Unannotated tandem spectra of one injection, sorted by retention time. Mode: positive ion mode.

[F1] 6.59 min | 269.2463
strong (>30%): 110.098 98.105 109.104 233.100
medium (5-30%): 227.079

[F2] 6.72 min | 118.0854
strong (>30%): 118.085
medium (5-30%): 118.066 117.071 118.130

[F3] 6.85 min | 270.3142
strong (>30%): 270.311
medium (5-30%): 241.001 211.141 142.940 260.016 207.170 191.185 261.026 211.758

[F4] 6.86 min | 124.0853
strong (>30%): 124.088
medium (5-30%): 123.963

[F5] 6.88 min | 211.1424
strong (>30%): 211.140
medium (5-30%): 183.141 127.084 194.116

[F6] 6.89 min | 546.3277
strong (>30%): 487.298 375.169 263.048
medium (5-30%): 431.237 319.106 488.302 376.174 263.017 432.219 487.158

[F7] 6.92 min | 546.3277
strong (>30%): 487.296 375.171 319.105 263.042 488.299
medium (5-30%): 431.190 320.077 431.245 242.940 375.101

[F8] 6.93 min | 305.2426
strong (>30%): 107.966 147.083 303.238 265.058

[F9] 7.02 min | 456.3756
strong (>30%): 211.204 439.357 229.214 159.077
medium (5-30%): 456.381 244.109 440.361 258.984 176.085 193.188

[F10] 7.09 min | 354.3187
strong (>30%): 331.299
medium (5-30%): 328.066 114.074 81.071 314.311 163.115 349.284 336.312 111.052 242.215

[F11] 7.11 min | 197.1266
strong (>30%): 169.131 95.086 172.970

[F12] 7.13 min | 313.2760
strong (>30%): 95.090 257.107 257.245 198.082 123.113 99.984 181.158 153.076 311.146 176.068

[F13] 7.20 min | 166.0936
strong (>30%): 120.075 148.109

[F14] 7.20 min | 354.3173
strong (>30%): 331.294 354.318 141.097 289.103 101.029 310.097
medium (5-30%): 235.976 313.272 332.278 250.147

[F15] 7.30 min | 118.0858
strong (>30%): 118.086
medium (5-30%): 118.125 117.954

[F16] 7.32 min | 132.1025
strong (>30%): 132.104 86.095
medium (5-30%): 86.075 121.963

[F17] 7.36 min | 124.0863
strong (>30%): 124.088
medium (5-30%): 105.955 115.965

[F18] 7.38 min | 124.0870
strong (>30%): 124.084
medium (5-30%): 116.973

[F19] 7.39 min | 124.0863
strong (>30%): 124.086
medium (5-30%): 79.055

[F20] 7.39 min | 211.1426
strong (>30%): 211.140
medium (5-30%): 86.097 182.091

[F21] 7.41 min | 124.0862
strong (>30%): 124.087
weak (<5%): 116.973

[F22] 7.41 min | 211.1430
strong (>30%): 211.143
medium (5-30%): 183.147

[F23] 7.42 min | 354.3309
strong (>30%): 354.330 331.303 313.287 336.313
medium (5-30%): 332.283 337.294 349.315 230.134 231.206 175.155

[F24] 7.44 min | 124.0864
strong (>30%): 124.085
medium (5-30%): 123.954 123.096
weak (<5%): 124.328

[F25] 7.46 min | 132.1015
strong (>30%): 132.100
medium (5-30%): 86.094 121.963 103.949 121.938
weak (<5%): 99.997

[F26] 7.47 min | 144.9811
strong (>30%): 144.985 121.964
medium (5-30%): 103.956 121.945 103.069 122.966 131.960

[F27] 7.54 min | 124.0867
strong (>30%): 124.087
medium (5-30%): 83.059

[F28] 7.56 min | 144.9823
strong (>30%): 144.980 121.968 131.964
medium (5-30%): 122.960 103.955

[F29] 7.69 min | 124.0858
strong (>30%): 124.086
medium (5-30%): 116.974

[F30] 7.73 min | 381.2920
strong (>30%): 123.111

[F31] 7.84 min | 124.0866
strong (>30%): 124.090
medium (5-30%): 123.082 123.968
weak (<5%): 124.002

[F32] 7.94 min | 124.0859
strong (>30%): 124.085
medium (5-30%): 83.051
weak (<5%): 102.043

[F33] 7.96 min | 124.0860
strong (>30%): 124.086
medium (5-30%): 106.064

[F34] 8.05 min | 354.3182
strong (>30%): 331.304 354.315
medium (5-30%): 80.946 295.273 117.070 123.109 120.022 97.062 333.245 267.266

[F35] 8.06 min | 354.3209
strong (>30%): 331.303
medium (5-30%): 354.316 143.096 349.301 303.281 332.296 245.229 308.097 140.898 195.095

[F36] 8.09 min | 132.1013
strong (>30%): 132.099 86.097 121.966
medium (5-30%): 128.941

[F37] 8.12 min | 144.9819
strong (>30%): 121.966 144.980
medium (5-30%): 131.958 128.062 103.962 131.945 122.970

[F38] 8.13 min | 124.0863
strong (>30%): 124.084
medium (5-30%): 116.015
weak (<5%): 106.065

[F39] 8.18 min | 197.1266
strong (>30%): 197.125
medium (5-30%): 154.078 169.107

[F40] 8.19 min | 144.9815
strong (>30%): 121.966 144.981
medium (5-30%): 131.959 121.923 103.955 128.071

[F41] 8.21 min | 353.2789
strong (>30%): 331.301 163.110 349.320 351.251 351.318

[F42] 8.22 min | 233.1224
strong (>30%): 233.126
medium (5-30%): 193.032 211.108 208.911 190.892

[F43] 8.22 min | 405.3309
strong (>30%): 405.335
medium (5-30%): 386.749 403.311 389.236 360.330 210.977

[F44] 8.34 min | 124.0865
strong (>30%): 124.086
medium (5-30%): 123.965 123.094 124.040
weak (<5%): 123.070

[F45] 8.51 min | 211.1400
strong (>30%): 211.143
medium (5-30%): 183.151
weak (<5%): 84.112

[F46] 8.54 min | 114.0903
strong (>30%): 114.090
medium (5-30%): 113.060

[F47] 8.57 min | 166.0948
strong (>30%): 166.096
medium (5-30%): 124.085 131.052 117.955

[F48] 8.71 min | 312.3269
strong (>30%): 312.330
medium (5-30%): 167.086 161.094 271.285 196.850 270.252 270.281

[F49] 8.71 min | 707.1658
strong (>30%): 707.165 100.111 371.110
medium (5-30%): 299.064 546.217 123.082 246.184 490.953 230.933 300.063

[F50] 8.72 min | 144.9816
strong (>30%): 121.966 144.979
medium (5-30%): 131.961

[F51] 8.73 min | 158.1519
strong (>30%): 158.155
medium (5-30%): 158.106 158.060

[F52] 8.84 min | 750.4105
strong (>30%): 709.377 711.377 710.390
medium (5-30%): 471.155 693.324 695.341 693.361 387.206 712.343 345.122

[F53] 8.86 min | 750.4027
strong (>30%): 709.379 710.390 711.382
medium (5-30%): 693.345 431.114 712.379 709.247 695.335 331.132
weak (<5%): 441.281

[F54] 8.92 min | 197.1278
strong (>30%): 197.127
medium (5-30%): 170.134

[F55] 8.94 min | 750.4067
strong (>30%): 709.375 710.384 711.384
medium (5-30%): 712.374 693.357 694.367 709.280 471.145 694.310 696.365

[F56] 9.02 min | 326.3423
strong (>30%): 244.116 282.820 283.159 242.244 285.199 270.273

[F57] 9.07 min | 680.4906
strong (>30%): 663.451 664.452 495.260 551.331 607.393
medium (5-30%): 439.207 327.075 665.465 608.380 251.036

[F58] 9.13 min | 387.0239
strong (>30%): 385.213 190.902 153.090 235.148 385.241 75.030 286.179 219.109 349.383 236.994

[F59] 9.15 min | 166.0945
strong (>30%): 166.095
medium (5-30%): 124.084 120.064

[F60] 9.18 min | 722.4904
strong (>30%): 495.263 663.456 439.206 607.361 551.313 664.467 685.416 496.270 495.201
medium (5-30%): 608.389

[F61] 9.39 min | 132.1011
strong (>30%): 132.098
medium (5-30%): 86.093 121.967 87.593
weak (<5%): 123.687

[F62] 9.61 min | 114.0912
strong (>30%): 114.090
medium (5-30%): 114.034

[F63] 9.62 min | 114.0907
strong (>30%): 114.090
medium (5-30%): 114.043 114.144

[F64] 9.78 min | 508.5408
strong (>30%): 508.546
medium (5-30%): 299.309 256.268 254.251 282.276 283.278 226.216 218.090 257.263 281.267

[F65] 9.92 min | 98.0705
strong (>30%): 98.070 97.076
weak (<5%): 97.299

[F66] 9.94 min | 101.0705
strong (>30%): 101.071
medium (5-30%): 101.020 100.113 101.155

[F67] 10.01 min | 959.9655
strong (>30%): 959.976
medium (5-30%): 266.908 561.602 266.932 957.980 508.665 739.343 240.119 269.106 246.808

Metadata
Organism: Staphylococcus epidermidis
Mass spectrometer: maXis
Extract: methanol
Setting: healthy human skin isolate
Medium: Tryptic Soy Broth
Material: bacterial culture supernatant extract
Title: Staphylococcus healthy skin isolates
